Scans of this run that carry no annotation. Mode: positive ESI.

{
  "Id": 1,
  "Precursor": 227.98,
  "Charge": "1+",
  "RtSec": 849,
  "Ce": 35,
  "mz": [88.17, 116.16, 121.32, 165.91, 187.00, 199.81, 204.98, 209.90],
  "intensity": [7, 4, 3, 5, 100, 6, 6, 12]
}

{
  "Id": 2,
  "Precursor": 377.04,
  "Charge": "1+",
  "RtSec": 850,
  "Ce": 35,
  "mz": [307.96, 309.05],
  "intensity": [31, 100]
}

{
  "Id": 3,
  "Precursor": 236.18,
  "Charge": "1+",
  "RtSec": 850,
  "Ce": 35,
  "mz": [86.09, 87.20, 151.04, 166.14, 221.08],
  "intensity": [45, 24, 7, 100, 4]
}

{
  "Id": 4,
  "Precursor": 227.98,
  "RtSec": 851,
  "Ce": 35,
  "mz": [88.19, 166.14, 186.91, 199.81, 204.89, 210.03],
  "intensity": [3, 4, 100, 4, 9, 11]
}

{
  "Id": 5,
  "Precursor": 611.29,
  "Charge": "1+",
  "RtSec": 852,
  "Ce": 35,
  "mz": [195.14, 366.26, 369.18, 397.22, 398.22, 399.30, 448.18, 449.18, 450.27, 578.28],
  "intensity": [10, 11, 11, 36, 84, 20, 34, 100, 20, 28]
}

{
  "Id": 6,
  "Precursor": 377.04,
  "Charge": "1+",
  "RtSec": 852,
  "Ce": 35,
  "mz": [307.89, 308.94],
  "intensity": [29, 100]
}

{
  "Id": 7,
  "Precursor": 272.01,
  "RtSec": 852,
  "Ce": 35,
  "mz": [147.22, 174.09, 189.25, 214.84, 226.11, 229.38, 230.93, 244.02, 253.54, 254.26],
  "intensity": [100, 41, 33, 37, 55, 39, 77, 43, 40, 66]
}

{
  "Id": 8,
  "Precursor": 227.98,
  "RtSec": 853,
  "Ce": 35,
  "mz": [88.18, 102.20, 187.02, 190.08, 199.21, 200.05, 204.97, 209.34, 210.13],
  "intensity": [5, 4, 100, 4, 3, 6, 6, 4, 12]
}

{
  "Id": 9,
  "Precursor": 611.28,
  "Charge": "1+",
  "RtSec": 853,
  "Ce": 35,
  "mz": [195.05, 366.26, 397.36, 398.29, 399.36, 437.20, 448.17, 449.22, 450.30, 578.29],
  "intensity": [15, 13, 54, 97, 22, 16, 45, 100, 26, 29]
}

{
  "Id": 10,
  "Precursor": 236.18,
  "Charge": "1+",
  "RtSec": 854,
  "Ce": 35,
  "mz": [86.13, 87.10, 151.09, 166.16],
  "intensity": [43, 27, 9, 100]
}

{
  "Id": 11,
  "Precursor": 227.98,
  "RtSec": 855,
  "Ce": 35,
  "mz": [102.16, 130.26, 182.09, 183.60, 185.20, 186.94, 205.02, 209.10, 210.14, 211.14],
  "intensity": [3, 4, 3, 3, 4, 100, 8, 9, 9, 4]
}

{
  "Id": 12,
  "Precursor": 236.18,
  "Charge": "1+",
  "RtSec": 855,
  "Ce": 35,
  "mz": [86.14, 87.16, 151.12, 166.15],
  "intensity": [44, 22, 8, 100]
}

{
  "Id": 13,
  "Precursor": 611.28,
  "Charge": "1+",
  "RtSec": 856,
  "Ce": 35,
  "mz": [195.17, 366.24, 397.25, 398.27, 399.35, 437.18, 448.24, 449.24, 450.23, 578.24],
  "intensity": [14, 12, 41, 95, 17, 12, 38, 100, 21, 32]
}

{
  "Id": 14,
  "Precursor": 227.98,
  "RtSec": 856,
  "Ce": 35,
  "mz": [88.08, 187.00, 200.03, 205.02, 210.11],
  "intensity": [4, 100, 3, 3, 9]
}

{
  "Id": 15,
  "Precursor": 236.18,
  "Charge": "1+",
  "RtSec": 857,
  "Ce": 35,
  "mz": [86.11, 87.13, 151.14, 166.08, 221.19],
  "intensity": [49, 27, 8, 100, 4]
}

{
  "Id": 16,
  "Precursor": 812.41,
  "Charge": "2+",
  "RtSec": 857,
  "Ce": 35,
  "mz": [680.63, 681.49, 723.74, 737.15, 737.99, 789.07, 794.58, 802.71, 1165.56, 1166.58],
  "intensity": [59, 16, 15, 100, 37, 22, 12, 9, 12, 13]
}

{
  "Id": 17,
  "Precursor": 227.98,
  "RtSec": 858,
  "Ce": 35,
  "mz": [186.97, 210.08],
  "intensity": [100, 5]
}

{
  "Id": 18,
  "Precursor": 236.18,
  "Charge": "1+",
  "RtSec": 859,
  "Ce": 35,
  "mz": [86.15, 87.21, 151.13, 166.09, 221.22],
  "intensity": [44, 26, 9, 100, 3]
}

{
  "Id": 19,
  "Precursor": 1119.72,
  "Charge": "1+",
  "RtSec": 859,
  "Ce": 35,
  "mz": [890.54, 916.73, 1061.35],
  "intensity": [100, 68, 95]
}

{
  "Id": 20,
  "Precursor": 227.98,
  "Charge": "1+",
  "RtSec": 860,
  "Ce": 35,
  "mz": [88.21, 187.02, 204.99, 208.99, 210.08, 211.23, 212.33, 218.91],
  "intensity": [4, 100, 5, 5, 8, 4, 4, 5]
}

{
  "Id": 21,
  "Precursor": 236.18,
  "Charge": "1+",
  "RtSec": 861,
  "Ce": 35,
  "mz": [86.09, 87.10, 151.12, 166.14, 221.08],
  "intensity": [43, 24, 9, 100, 4]
}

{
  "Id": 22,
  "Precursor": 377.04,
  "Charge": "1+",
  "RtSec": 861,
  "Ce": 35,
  "mz": [308.03, 309.00],
  "intensity": [39, 100]
}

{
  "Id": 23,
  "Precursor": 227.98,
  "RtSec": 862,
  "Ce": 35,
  "mz": [88.21, 166.17, 172.03, 187.02, 204.95, 209.24, 210.08],
  "intensity": [4, 4, 4, 100, 5, 5, 10]
}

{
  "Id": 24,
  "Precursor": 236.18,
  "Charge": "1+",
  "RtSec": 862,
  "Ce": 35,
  "mz": [86.14, 87.16, 151.17, 166.08, 221.19],
  "intensity": [51, 24, 7, 100, 4]
}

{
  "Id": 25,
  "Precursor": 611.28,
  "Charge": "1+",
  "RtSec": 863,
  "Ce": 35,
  "mz": [195.10, 366.25, 397.24, 398.23, 399.24, 437.14, 448.19, 449.20, 450.27, 578.22],
  "intensity": [13, 12, 46, 100, 16, 11, 39, 92, 19, 34]
}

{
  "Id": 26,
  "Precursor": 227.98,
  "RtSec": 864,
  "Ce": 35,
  "mz": [186.88, 204.88, 210.04],
  "intensity": [100, 7, 9]
}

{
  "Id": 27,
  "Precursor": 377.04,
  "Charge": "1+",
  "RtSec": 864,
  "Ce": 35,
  "mz": [307.92, 308.95],
  "intensity": [28, 100]
}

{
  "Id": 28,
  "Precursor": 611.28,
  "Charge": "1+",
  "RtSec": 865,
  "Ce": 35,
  "mz": [195.11, 369.20, 397.22, 398.22, 399.19, 437.22, 448.20, 449.20, 450.25, 578.23],
  "intensity": [12, 12, 49, 100, 18, 15, 42, 100, 20, 33]
}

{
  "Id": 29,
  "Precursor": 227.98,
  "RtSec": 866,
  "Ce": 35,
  "mz": [88.26, 102.14, 116.17, 165.11, 187.00, 205.01, 209.30, 210.06, 211.16, 212.21],
  "intensity": [4, 3, 3, 3, 100, 5, 4, 17, 4, 3]
}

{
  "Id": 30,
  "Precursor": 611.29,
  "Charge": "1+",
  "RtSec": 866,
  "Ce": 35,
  "mz": [195.09, 366.21, 397.25, 398.23, 399.24, 437.20, 448.24, 449.24, 450.31, 578.18],
  "intensity": [13, 12, 42, 95, 18, 13, 41, 100, 18, 29]
}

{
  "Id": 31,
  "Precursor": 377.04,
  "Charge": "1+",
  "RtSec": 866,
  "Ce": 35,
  "mz": [307.92, 308.94],
  "intensity": [31, 100]
}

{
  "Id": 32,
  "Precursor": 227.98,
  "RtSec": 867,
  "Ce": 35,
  "mz": [88.06, 102.08, 186.90, 204.97, 210.14, 211.14, 212.12],
  "intensity": [3, 4, 100, 5, 5, 5, 4]
}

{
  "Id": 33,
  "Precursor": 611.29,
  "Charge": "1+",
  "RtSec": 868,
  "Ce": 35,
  "mz": [195.08, 366.27, 397.22, 398.22, 399.23, 437.20, 448.18, 449.20, 450.17, 578.25],
  "intensity": [12, 12, 42, 98, 15, 14, 41, 100, 20, 32]
}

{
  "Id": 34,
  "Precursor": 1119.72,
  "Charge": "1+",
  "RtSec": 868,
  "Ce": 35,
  "mz": [888.18],
  "intensity": [100]
}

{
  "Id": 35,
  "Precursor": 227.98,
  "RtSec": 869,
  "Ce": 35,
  "mz": [88.24, 102.21, 186.95, 190.07, 199.24, 204.96, 209.48, 210.23, 211.23],
  "intensity": [3, 3, 100, 3, 4, 9, 6, 7, 4]
}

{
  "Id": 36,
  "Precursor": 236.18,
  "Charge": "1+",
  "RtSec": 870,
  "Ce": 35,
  "mz": [86.14, 87.13, 151.08, 166.12, 221.15],
  "intensity": [41, 22, 9, 100, 4]
}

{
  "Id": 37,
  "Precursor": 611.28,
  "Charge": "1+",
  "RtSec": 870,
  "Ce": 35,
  "mz": [195.06, 366.30, 397.26, 398.26, 399.27, 437.22, 448.23, 449.26, 450.30, 578.32],
  "intensity": [14, 10, 40, 100, 18, 12, 36, 97, 20, 26]
}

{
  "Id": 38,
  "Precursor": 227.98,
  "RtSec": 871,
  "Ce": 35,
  "mz": [88.10, 186.96, 205.20, 210.19],
  "intensity": [3, 100, 3, 6]
}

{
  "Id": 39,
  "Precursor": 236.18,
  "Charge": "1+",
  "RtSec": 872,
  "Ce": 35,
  "mz": [86.16, 87.12, 151.13, 166.10, 221.24],
  "intensity": [48, 26, 9, 100, 4]
}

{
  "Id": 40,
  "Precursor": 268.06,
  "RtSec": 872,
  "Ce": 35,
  "mz": [203.98, 226.96, 240.03, 244.89, 249.44, 250.04, 251.11, 252.00, 252.92, 268.00],
  "intensity": [10, 39, 24, 7, 9, 27, 11, 24, 100, 4]
}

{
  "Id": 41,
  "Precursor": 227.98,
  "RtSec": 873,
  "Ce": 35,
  "mz": [187.01, 205.17, 210.16, 211.09],
  "intensity": [100, 4, 3, 3]
}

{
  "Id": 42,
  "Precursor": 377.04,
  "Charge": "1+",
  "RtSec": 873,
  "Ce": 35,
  "mz": [308.00, 308.98],
  "intensity": [30, 100]
}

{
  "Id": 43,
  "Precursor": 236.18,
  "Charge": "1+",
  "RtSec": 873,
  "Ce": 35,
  "mz": [86.17, 87.15, 151.14, 166.10, 221.14],
  "intensity": [53, 30, 9, 100, 4]
}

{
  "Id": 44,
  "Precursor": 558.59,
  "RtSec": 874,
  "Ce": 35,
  "mz": [456.44, 462.37, 465.76, 471.10, 471.82, 503.34, 509.30, 543.98, 546.66, 547.47],
  "intensity": [13, 89, 13, 10, 100, 15, 8, 8, 20, 8]
}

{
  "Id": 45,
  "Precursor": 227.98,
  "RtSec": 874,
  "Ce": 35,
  "mz": [88.16, 184.10, 186.93, 199.36, 205.05, 209.27, 210.17, 211.14],
  "intensity": [4, 4, 100, 4, 8, 6, 10, 5]
}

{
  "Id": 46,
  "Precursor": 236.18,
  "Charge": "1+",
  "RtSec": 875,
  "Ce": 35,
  "mz": [86.14, 87.21, 151.17, 166.07, 221.18],
  "intensity": [45, 29, 7, 100, 3]
}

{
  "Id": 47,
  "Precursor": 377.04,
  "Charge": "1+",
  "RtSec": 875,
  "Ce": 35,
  "mz": [308.01, 308.96],
  "intensity": [39, 100]
}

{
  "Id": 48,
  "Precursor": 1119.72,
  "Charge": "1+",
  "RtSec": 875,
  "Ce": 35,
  "mz": [1093.87],
  "intensity": [100]
}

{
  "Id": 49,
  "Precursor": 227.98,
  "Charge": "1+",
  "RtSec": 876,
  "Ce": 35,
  "mz": [88.23, 102.02, 165.00, 182.10, 186.91, 191.14, 200.08, 204.92, 209.18, 210.12],
  "intensity": [4, 4, 3, 4, 100, 5, 5, 7, 6, 11]
}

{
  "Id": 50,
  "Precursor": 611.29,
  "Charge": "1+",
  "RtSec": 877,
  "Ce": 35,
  "mz": [195.06, 366.25, 397.22, 398.21, 399.17, 437.18, 448.18, 449.17, 450.19, 578.27],
  "intensity": [15, 12, 38, 85, 24, 13, 39, 100, 26, 30]
}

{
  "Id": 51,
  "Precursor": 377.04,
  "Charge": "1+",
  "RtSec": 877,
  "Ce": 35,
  "mz": [307.98, 308.96],
  "intensity": [37, 100]
}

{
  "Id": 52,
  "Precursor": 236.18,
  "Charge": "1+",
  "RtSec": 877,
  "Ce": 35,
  "mz": [86.15, 87.11, 151.14, 166.12, 220.99],
  "intensity": [40, 22, 7, 100, 4]
}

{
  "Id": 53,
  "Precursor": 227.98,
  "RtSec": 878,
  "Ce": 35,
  "mz": [102.16, 116.18, 171.93, 175.49, 185.12, 186.94, 205.02, 209.39, 210.15, 211.08],
  "intensity": [6, 6, 5, 4, 5, 100, 4, 11, 7, 11]
}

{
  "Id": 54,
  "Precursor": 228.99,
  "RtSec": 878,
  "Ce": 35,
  "mz": [88.20, 102.31, 116.20, 169.09, 188.03, 192.94, 201.01, 210.89, 213.07, 220.17],
  "intensity": [24, 18, 15, 14, 46, 13, 16, 100, 32, 17]
}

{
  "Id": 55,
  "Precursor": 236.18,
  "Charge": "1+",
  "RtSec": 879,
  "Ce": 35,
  "mz": [86.12, 87.12, 151.13, 166.10],
  "intensity": [41, 25, 8, 100]
}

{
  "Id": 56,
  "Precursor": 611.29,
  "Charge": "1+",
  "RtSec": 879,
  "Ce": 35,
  "mz": [195.09, 397.29, 398.29, 399.35, 437.18, 448.22, 449.25, 450.24, 578.20, 579.32],
  "intensity": [10, 43, 98, 18, 14, 39, 100, 24, 24, 12]
}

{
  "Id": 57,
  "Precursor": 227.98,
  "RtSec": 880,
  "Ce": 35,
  "mz": [88.23, 102.20, 130.20, 182.00, 186.98, 200.19, 209.11, 210.08, 211.02, 212.24],
  "intensity": [15, 9, 12, 11, 100, 14, 16, 36, 15, 21]
}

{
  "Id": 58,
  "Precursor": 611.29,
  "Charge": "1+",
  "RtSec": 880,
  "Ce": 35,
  "mz": [195.11, 366.21, 397.28, 398.27, 399.24, 437.17, 448.18, 449.20, 450.19, 578.26],
  "intensity": [13, 13, 46, 100, 16, 14, 41, 97, 19, 30]
}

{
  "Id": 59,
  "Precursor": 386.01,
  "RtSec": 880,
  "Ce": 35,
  "mz": [338.02, 339.00, 350.00, 353.00, 354.90, 367.75, 370.85],
  "intensity": [10, 11, 64, 68, 41, 50, 100]
}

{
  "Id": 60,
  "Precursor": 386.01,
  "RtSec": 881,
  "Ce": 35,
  "mz": [337.99, 338.96, 349.94, 353.04, 354.96, 367.24, 367.86, 370.00, 370.92, 385.67],
  "intensity": [11, 12, 66, 68, 44, 11, 45, 12, 100, 4]
}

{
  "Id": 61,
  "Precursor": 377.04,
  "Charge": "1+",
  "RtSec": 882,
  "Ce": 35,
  "mz": [308.05, 308.96],
  "intensity": [36, 100]
}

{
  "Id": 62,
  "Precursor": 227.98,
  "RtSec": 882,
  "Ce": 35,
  "mz": [102.21, 116.18, 128.20, 175.34, 186.87, 204.91, 209.30, 210.10, 211.09, 212.19],
  "intensity": [12, 9, 10, 9, 100, 16, 10, 35, 21, 20]
}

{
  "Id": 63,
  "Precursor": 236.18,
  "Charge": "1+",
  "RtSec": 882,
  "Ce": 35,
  "mz": [86.17, 87.20, 151.15, 166.16, 221.19],
  "intensity": [45, 26, 8, 100, 3]
}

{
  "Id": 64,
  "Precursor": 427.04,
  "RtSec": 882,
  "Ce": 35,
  "mz": [278.16, 367.79, 380.00, 381.00, 396.17, 397.86, 398.87, 409.01, 410.89, 411.96],
  "intensity": [15, 6, 31, 34, 9, 15, 15, 9, 100, 90]
}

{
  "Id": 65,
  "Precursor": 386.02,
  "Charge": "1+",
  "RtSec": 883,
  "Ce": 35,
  "mz": [337.96, 339.03, 350.01, 351.99, 352.99, 354.94, 367.23, 367.94, 370.07, 370.99],
  "intensity": [11, 14, 65, 4, 71, 45, 13, 42, 13, 100]
}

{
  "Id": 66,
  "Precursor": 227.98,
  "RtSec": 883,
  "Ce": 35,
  "mz": [88.19, 102.18, 165.22, 181.96, 186.96, 204.99, 207.31, 210.19, 211.24, 212.09],
  "intensity": [8, 13, 12, 8, 100, 15, 10, 30, 14, 14]
}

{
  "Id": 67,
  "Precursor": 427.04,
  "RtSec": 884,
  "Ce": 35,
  "mz": [278.15, 366.75, 380.05, 381.09, 383.01, 395.11, 398.15, 409.11, 410.98, 412.03],
  "intensity": [13, 6, 44, 19, 6, 6, 8, 8, 100, 66]
}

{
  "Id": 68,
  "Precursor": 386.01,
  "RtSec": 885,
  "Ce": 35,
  "mz": [337.92, 338.94, 349.93, 352.93, 354.98, 367.14, 367.76, 370.84, 371.92, 372.67],
  "intensity": [10, 16, 73, 78, 45, 6, 49, 100, 4, 3]
}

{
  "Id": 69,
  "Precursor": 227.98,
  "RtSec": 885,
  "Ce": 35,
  "mz": [102.20, 121.22, 185.22, 186.89, 200.20, 209.03, 210.12, 211.06, 212.19, 213.16],
  "intensity": [7, 7, 6, 100, 8, 10, 26, 26, 27, 14]
}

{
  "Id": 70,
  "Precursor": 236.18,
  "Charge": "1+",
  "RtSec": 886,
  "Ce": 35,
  "mz": [86.13, 87.19, 151.17, 166.08, 221.13],
  "intensity": [45, 26, 10, 100, 3]
}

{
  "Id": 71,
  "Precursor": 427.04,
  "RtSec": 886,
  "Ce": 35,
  "mz": [278.13, 380.05, 381.14, 382.92, 395.15, 396.17, 399.14, 409.20, 410.94, 412.02],
  "intensity": [6, 18, 17, 5, 8, 4, 3, 4, 100, 57]
}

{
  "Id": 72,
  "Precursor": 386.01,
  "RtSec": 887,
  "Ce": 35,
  "mz": [337.98, 339.07, 350.09, 352.97, 354.89, 367.71, 370.05, 370.99, 372.72, 385.85],
  "intensity": [11, 11, 61, 74, 45, 54, 12, 100, 3, 3]
}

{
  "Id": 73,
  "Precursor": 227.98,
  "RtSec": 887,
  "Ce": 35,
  "mz": [88.27, 102.26, 116.18, 130.22, 186.96, 200.11, 205.00, 210.21, 211.23, 212.04],
  "intensity": [6, 6, 6, 5, 100, 6, 7, 13, 14, 33]
}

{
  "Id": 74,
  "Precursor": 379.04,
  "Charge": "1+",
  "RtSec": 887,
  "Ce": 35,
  "mz": [309.97, 310.99],
  "intensity": [32, 100]
}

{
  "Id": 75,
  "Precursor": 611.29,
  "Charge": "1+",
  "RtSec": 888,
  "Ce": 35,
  "mz": [195.19, 366.27, 397.26, 398.24, 399.31, 437.15, 448.17, 449.20, 450.32, 578.29],
  "intensity": [15, 11, 42, 93, 21, 11, 43, 100, 22, 29]
}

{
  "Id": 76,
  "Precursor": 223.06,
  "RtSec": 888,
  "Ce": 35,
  "mz": [207.01, 209.03],
  "intensity": [100, 8]
}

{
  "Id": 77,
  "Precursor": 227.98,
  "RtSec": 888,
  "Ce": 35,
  "mz": [88.01, 155.92, 166.18, 175.30, 186.93, 204.99, 209.58, 210.18, 211.04, 212.22],
  "intensity": [6, 6, 10, 6, 100, 8, 10, 13, 10, 20]
}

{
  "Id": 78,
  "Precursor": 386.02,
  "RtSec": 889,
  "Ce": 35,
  "mz": [338.02, 339.03, 350.07, 351.98, 353.01, 354.94, 367.74, 370.89, 372.51],
  "intensity": [10, 12, 59, 3, 62, 40, 50, 100, 4]
}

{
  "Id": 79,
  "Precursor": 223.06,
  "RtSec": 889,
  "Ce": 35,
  "mz": [207.08, 209.02],
  "intensity": [100, 9]
}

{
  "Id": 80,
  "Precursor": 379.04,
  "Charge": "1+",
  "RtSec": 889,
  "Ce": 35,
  "mz": [310.12, 311.03],
  "intensity": [40, 100]
}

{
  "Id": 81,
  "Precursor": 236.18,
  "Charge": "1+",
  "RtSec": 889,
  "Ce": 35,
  "mz": [86.15, 87.21, 151.06, 166.09],
  "intensity": [46, 25, 8, 100]
}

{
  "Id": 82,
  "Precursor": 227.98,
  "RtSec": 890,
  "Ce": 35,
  "mz": [88.17, 128.24, 186.93, 199.47, 204.78, 205.40, 209.46, 210.19, 211.10, 212.07],
  "intensity": [11, 12, 100, 7, 13, 7, 11, 12, 11, 24]
}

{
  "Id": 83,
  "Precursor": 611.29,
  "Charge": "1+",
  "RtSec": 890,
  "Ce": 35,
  "mz": [195.10, 369.19, 397.25, 398.26, 399.25, 437.20, 448.25, 449.23, 450.24, 578.23],
  "intensity": [13, 11, 52, 100, 18, 13, 43, 99, 24, 30]
}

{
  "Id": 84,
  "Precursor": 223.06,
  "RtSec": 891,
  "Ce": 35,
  "mz": [207.06, 209.09],
  "intensity": [100, 9]
}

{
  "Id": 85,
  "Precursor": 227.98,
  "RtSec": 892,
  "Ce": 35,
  "mz": [88.17, 102.27, 130.16, 166.03, 186.99, 193.16, 205.04, 210.02, 210.97, 212.10],
  "intensity": [10, 11, 8, 11, 100, 12, 18, 26, 8, 13]
}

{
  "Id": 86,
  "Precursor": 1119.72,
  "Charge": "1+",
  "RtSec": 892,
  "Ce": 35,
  "mz": [978.52],
  "intensity": [100]
}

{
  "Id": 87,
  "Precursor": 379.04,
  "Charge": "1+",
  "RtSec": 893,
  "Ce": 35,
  "mz": [310.14, 311.02],
  "intensity": [39, 100]
}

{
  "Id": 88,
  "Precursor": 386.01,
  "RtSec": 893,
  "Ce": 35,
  "mz": [337.91, 338.94, 350.02, 353.01, 354.95, 367.72, 370.35, 370.98, 372.65, 385.75],
  "intensity": [14, 16, 81, 88, 57, 63, 36, 100, 5, 5]
}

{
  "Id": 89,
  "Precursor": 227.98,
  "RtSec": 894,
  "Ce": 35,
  "mz": [88.22, 109.25, 144.17, 172.08, 186.98, 204.89, 209.37, 210.09, 211.09, 212.24],
  "intensity": [7, 3, 3, 4, 100, 7, 9, 8, 8, 7]
}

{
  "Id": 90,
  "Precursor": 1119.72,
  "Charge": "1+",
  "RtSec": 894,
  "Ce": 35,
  "mz": [976.95, 1073.28],
  "intensity": [50, 100]
}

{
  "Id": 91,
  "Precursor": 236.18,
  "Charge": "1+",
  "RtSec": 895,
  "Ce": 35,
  "mz": [86.14, 87.14, 151.08, 166.12],
  "intensity": [43, 22, 9, 100]
}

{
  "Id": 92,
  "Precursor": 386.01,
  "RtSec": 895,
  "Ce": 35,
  "mz": [337.95, 338.96, 350.03, 353.00, 354.94, 367.63, 370.35, 371.00, 372.49, 385.83],
  "intensity": [10, 14, 74, 85, 55, 64, 29, 100, 4, 4]
}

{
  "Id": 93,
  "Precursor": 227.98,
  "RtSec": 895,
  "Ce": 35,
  "mz": [88.22, 95.20, 186.94, 190.20, 200.03, 204.90, 209.12, 210.09, 211.11, 212.05],
  "intensity": [12, 6, 100, 9, 8, 8, 8, 18, 8, 8]
}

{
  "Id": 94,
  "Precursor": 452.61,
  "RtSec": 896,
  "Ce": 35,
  "mz": [406.90, 409.37, 410.68, 420.68, 424.80, 434.11, 435.05, 436.13, 437.03, 437.90],
  "intensity": [29, 17, 100, 18, 24, 46, 28, 18, 51, 35]
}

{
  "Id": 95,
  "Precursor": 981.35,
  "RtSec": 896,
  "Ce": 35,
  "mz": [833.20, 834.71, 889.07, 925.19],
  "intensity": [57, 22, 100, 78]
}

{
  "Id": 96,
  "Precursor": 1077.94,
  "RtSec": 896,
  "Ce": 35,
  "mz": [857.41, 908.07, 969.68, 1013.06],
  "intensity": [82, 13, 96, 100]
}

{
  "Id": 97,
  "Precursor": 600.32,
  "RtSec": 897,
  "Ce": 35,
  "mz": [516.40, 526.95, 553.97, 572.02, 576.94, 581.92, 582.99, 584.83, 585.87, 588.23],
  "intensity": [71, 44, 53, 44, 56, 77, 71, 100, 64, 52]
}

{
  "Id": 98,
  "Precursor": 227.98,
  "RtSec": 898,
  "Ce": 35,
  "mz": [88.18, 95.24, 116.11, 184.05, 187.00, 200.43, 207.13, 209.01, 210.14, 212.25],
  "intensity": [8, 5, 7, 5, 100, 6, 5, 8, 22, 6]
}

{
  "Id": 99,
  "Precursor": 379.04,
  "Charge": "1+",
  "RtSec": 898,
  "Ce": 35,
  "mz": [310.00, 310.98],
  "intensity": [30, 100]
}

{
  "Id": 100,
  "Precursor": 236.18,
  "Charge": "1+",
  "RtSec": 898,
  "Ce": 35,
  "mz": [86.14, 87.22, 151.15, 166.09],
  "intensity": [47, 27, 9, 100]
}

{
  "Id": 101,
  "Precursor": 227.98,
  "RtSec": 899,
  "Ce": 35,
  "mz": [88.05, 116.25, 165.04, 186.96, 191.18, 200.11, 209.18, 210.11, 211.07, 212.13],
  "intensity": [5, 6, 5, 100, 5, 5, 9, 8, 7, 9]
}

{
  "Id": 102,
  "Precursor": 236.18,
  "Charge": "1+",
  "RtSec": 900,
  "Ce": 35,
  "mz": [86.14, 87.15, 151.10, 166.08, 221.36],
  "intensity": [47, 27, 9, 100, 3]
}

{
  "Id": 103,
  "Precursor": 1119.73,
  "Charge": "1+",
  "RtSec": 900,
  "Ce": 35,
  "mz": [844.12, 1075.65],
  "intensity": [30, 100]
}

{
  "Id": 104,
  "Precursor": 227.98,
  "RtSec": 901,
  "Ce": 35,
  "mz": [88.22, 121.11, 182.17, 187.01, 191.30, 204.82, 209.25, 210.13, 211.30, 212.07],
  "intensity": [7, 6, 6, 100, 5, 12, 7, 10, 8, 7]
}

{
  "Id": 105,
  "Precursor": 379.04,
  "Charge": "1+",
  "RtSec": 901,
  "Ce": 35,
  "mz": [309.98, 310.94],
  "intensity": [33, 100]
}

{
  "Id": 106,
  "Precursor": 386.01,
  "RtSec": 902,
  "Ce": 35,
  "mz": [337.97, 338.97, 350.01, 352.11, 353.00, 354.89, 367.72, 369.91, 370.97, 372.43],
  "intensity": [11, 12, 62, 4, 67, 44, 51, 10, 100, 5]
}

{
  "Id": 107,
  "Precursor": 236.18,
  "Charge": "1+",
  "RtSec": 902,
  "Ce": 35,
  "mz": [86.13, 87.14, 151.14, 166.13],
  "intensity": [52, 33, 8, 100]
}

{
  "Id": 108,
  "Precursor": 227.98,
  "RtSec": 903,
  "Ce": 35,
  "mz": [88.17, 102.09, 184.07, 187.00, 200.14, 204.90, 209.20, 210.03, 211.05, 212.27],
  "intensity": [6, 9, 6, 100, 6, 7, 9, 7, 9, 9]
}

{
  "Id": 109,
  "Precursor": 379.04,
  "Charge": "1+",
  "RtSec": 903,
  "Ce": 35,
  "mz": [310.04, 310.99],
  "intensity": [37, 100]
}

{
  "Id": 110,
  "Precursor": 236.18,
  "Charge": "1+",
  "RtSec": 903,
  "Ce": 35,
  "mz": [86.12, 87.13, 151.15, 166.15, 221.14],
  "intensity": [49, 28, 8, 100, 4]
}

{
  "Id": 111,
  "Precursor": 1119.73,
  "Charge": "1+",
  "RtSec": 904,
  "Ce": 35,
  "mz": [720.17, 999.22],
  "intensity": [100, 99]
}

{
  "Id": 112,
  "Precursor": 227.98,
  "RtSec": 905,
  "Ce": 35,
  "mz": [88.21, 102.12, 182.06, 183.56, 186.99, 191.15, 204.69, 209.23, 211.15, 212.23],
  "intensity": [4, 4, 5, 3, 100, 4, 7, 8, 5, 4]
}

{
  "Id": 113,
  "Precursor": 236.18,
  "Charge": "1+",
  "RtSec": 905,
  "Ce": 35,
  "mz": [86.15, 87.12, 151.14, 166.17],
  "intensity": [43, 26, 9, 100]
}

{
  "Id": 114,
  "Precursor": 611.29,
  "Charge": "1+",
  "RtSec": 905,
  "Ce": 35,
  "mz": [195.09, 366.24, 397.24, 398.23, 399.19, 437.17, 448.19, 449.20, 450.19, 578.26],
  "intensity": [14, 10, 46, 98, 17, 13, 40, 100, 18, 29]
}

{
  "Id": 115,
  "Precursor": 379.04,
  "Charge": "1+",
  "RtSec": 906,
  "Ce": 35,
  "mz": [310.01, 311.01],
  "intensity": [35, 100]
}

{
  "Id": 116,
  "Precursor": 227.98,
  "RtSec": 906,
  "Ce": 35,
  "mz": [88.23, 102.11, 109.28, 116.26, 165.12, 186.93, 191.33, 209.23, 210.28, 212.22],
  "intensity": [7, 7, 8, 9, 8, 100, 7, 16, 23, 8]
}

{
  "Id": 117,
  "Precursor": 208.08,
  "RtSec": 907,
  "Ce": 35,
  "mz": [138.10, 151.10, 152.06, 161.94, 167.09, 179.71, 190.13, 191.26, 192.02, 193.99],
  "intensity": [40, 9, 12, 7, 25, 12, 6, 9, 100, 13]
}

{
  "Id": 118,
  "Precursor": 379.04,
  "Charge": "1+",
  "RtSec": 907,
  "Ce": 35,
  "mz": [310.11, 311.02],
  "intensity": [44, 100]
}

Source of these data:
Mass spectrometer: LTQ-FT (Thermo Fisher Scientific)
Sample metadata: a blank or control run
Title: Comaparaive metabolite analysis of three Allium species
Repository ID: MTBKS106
